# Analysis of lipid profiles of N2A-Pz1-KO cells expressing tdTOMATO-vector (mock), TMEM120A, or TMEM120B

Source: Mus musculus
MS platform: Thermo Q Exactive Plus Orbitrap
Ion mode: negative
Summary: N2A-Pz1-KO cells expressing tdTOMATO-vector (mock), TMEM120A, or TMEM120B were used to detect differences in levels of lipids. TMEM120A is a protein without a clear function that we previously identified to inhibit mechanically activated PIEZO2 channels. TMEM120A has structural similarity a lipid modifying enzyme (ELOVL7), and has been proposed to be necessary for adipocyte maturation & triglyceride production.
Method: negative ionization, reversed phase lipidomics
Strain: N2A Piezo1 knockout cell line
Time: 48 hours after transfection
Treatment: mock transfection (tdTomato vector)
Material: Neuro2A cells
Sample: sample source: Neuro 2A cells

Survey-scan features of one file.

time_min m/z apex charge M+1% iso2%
14.70 742.6572 1.1e5 1 59 -
14.70 581.5625 1.0e5 - - -
14.70 881.6874 8.0e4 - - -
14.70 866.6305 6.3e4 - - -
14.70 467.3031 6.2e4 - - -
14.70 851.6628 6.0e4 - - -
14.70 694.6276 5.9e4 - - -
14.70 565.4393 5.8e4 - - -
14.71 598.5526 3.8e5 - - -
14.71 667.5518 2.3e5 1 46 -
14.71 996.7752 1.4e5 - - -
14.71 824.6198 1.4e5 1 55 -
14.71 962.7471 9.0e4 - - -
14.71 1127.5984 7.0e4 - - -
14.71 597.5659 5.5e4 - - -
14.71 687.5582 5.0e4 - - -
14.72 899.7252 1.2e5 - - -
14.72 910.6931 7.9e4 - - -
14.72 958.6775 5.3e4 - - -
14.72 298.1563 4.9e4 - - -
14.73 658.5714 1.6e5 1 42 -
14.73 508.5178 1.4e5 - - -
14.73 257.2399 1.3e5 - - -
14.73 685.9666 1.1e5 - - -
14.73 509.4937 7.4e4 - - -
14.73 573.5310 5.6e4 - - -
14.74 880.6841 1.2e5 - - -
14.74 572.5372 7.3e4 - - -
14.74 822.5802 6.0e4 - - -
14.74 777.6271 5.8e4 - - -
14.74 932.6806 4.8e4 - - -
14.74 938.6875 4.7e4 - - -
14.75 742.6349 2.3e5 - - -
14.75 685.6030 1.0e5 - - -
14.75 598.5872 9.8e4 - - -
14.75 718.5854 9.6e4 - - -
14.75 366.2706 6.0e4 - - -
14.75 393.2679 4.7e4 - - -
14.75 995.7720 2.4e5 - - -
14.75 984.6924 2.2e5 1 65 -
14.75 749.5911 1.6e5 1 74 -
14.75 878.6447 1.4e5 - - -
14.75 685.5638 1.4e5 1 51 -
14.75 789.7727 1.3e5 - - -
14.75 802.6264 1.2e5 - - -
14.75 532.4721 8.4e4 - - -
14.75 888.0975 8.0e4 - - -
14.75 727.6095 7.5e4 - - -
14.75 691.5667 6.7e4 - - -
14.75 211.1340 5.2e4 - - -
14.76 964.7054 1.8e5 1 58 -
14.76 905.6633 1.7e5 - - -
14.76 848.6787 6.8e4 - - -
14.76 621.4740 6.6e4 - - -
14.76 622.5783 6.4e4 - - -
14.76 761.7782 5.0e4 - - -
14.76 880.6444 4.9e4 - - -
14.77 1010.7075 1.1e5 - - -
14.77 767.5859 1.1e5 - - -
14.77 1021.7876 5.5e4 - - -
14.77 912.7083 5.3e4 - - -
14.78 621.5935 1.8e5 1 37 -
14.78 698.9743 1.6e5 - - -
14.78 646.6157 1.2e5 1 47 -
14.78 931.6790 1.1e5 - - -
14.78 874.6940 9.8e4 - - -
14.78 888.6002 8.9e4 - - -
14.78 931.7124 7.9e4 - - -
14.78 698.5638 6.7e4 - - -
14.79 631.5077 2.6e5 1 44 34
14.79 664.6245 1.2e5 - - -
14.79 990.8157 1.1e5 1 89 -
14.79 765.6275 9.0e4 1 58 -
14.79 752.6802 9.0e4 1 44 -
14.79 620.5991 8.7e4 - - -
14.79 790.7758 8.1e4 - - -
14.79 505.4236 7.0e4 - - -
14.79 818.6296 5.9e4 - - -
14.80 699.5600 2.0e5 1 65 -
14.80 717.5683 1.7e5 1 60 -
14.80 953.7107 9.9e4 - - -
14.80 772.6251 9.5e4 - - -
14.80 1011.7106 8.4e4 - - -
14.80 640.6333 7.4e4 - - -
14.80 749.5761 7.4e4 - - -
14.80 887.7248 6.9e4 - - -
14.80 659.5300 5.9e4 - - -
14.80 702.5342 5.6e4 - - -
14.80 882.6236 5.2e4 - - -
14.81 681.5262 1.6e5 - - -
14.81 698.4726 1.6e5 - - -
14.81 708.5441 1.3e5 - - -
14.81 646.6049 1.2e5 - - -
14.81 904.6607 1.0e5 - - -
14.81 788.9772 6.6e4 - - -
14.81 735.6074 6.2e4 - - -
14.81 485.4381 5.5e4 - - -
14.81 233.1031 5.1e4 - - -
14.81 826.6349 3.1e5 1 62 21
14.81 693.5694 2.2e5 1 47 -
